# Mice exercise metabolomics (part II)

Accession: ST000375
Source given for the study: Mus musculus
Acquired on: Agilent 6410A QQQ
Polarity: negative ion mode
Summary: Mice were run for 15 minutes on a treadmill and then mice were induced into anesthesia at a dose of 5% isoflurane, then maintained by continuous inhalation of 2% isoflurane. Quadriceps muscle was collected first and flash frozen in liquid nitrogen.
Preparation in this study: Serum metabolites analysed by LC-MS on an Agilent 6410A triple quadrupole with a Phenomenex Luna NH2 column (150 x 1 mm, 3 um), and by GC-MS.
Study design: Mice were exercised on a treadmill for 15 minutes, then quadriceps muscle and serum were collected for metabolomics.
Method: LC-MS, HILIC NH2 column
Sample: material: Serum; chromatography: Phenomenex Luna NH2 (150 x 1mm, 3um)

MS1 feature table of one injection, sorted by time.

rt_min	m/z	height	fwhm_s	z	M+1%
7.62	264.058	2.1e3	10	-	-
7.64	242.075	3.9e3	17	-	-
7.65	74.025	3.7e3	57	-	-
7.65	265.047	2.6e3	46	-	-
7.65	235.031	1.9e3	11	-	-
7.65	230.986	1.7e3	19	-	-
7.67	289.054	1.7e3	7	-	-
7.69	176.984	6.2e3	25	-	-
7.69	225.004	2.2e3	15	-	-
7.69	191.995	2.0e3	21	-	-
7.72	228.068	2.0e3	27	-	-
7.72	368.974	1.7e3	8	-	-
7.74	249.044	6.7e3	23	-	-
7.74	213.051	4.2e3	27	-	-
7.74	413.048	2.3e3	7	-	-
7.74	259.108	1.6e3	10	-	-
7.75	181.007	4.3e3	8	-	-
7.75	331.046	3.9e3	27	-	-
7.75	131.984	1.9e3	20	-	-
7.77	330.123	1.8e3	15	-	-
7.77	315.129	1.7e3	8	-	-
7.79	309.070	4.7e3	24	-	-
7.79	247.038	4.5e3	19	-	-
7.79	224.164	2.4e3	15	-	-
7.79	304.936	1.9e3	7	-	-
7.80	180.068	2.2e3	13	-	-
7.80	443.193	1.6e3	10	-	-
7.80	543.252	1.6e3	5	-	-
7.82	206.011	4.0e3	23	-	-
7.82	165.042	2.7e3	9	-	-
7.82	257.066	2.5e3	11	-	-
7.82	185.080	1.8e3	23	-	-
7.82	256.092	1.8e3	36	-	-
7.82	383.152	1.7e3	25	-	-
7.82	450.985	1.6e3	22	-	-
7.84	391.071	4.2e3	49	-	-
7.84	314.969	1.9e3	27	-	-
7.84	369.138	1.7e3	9	-	-
7.85	328.985	5.8e3	34	-	-
7.85	181.967	3.6e3	20	-	-
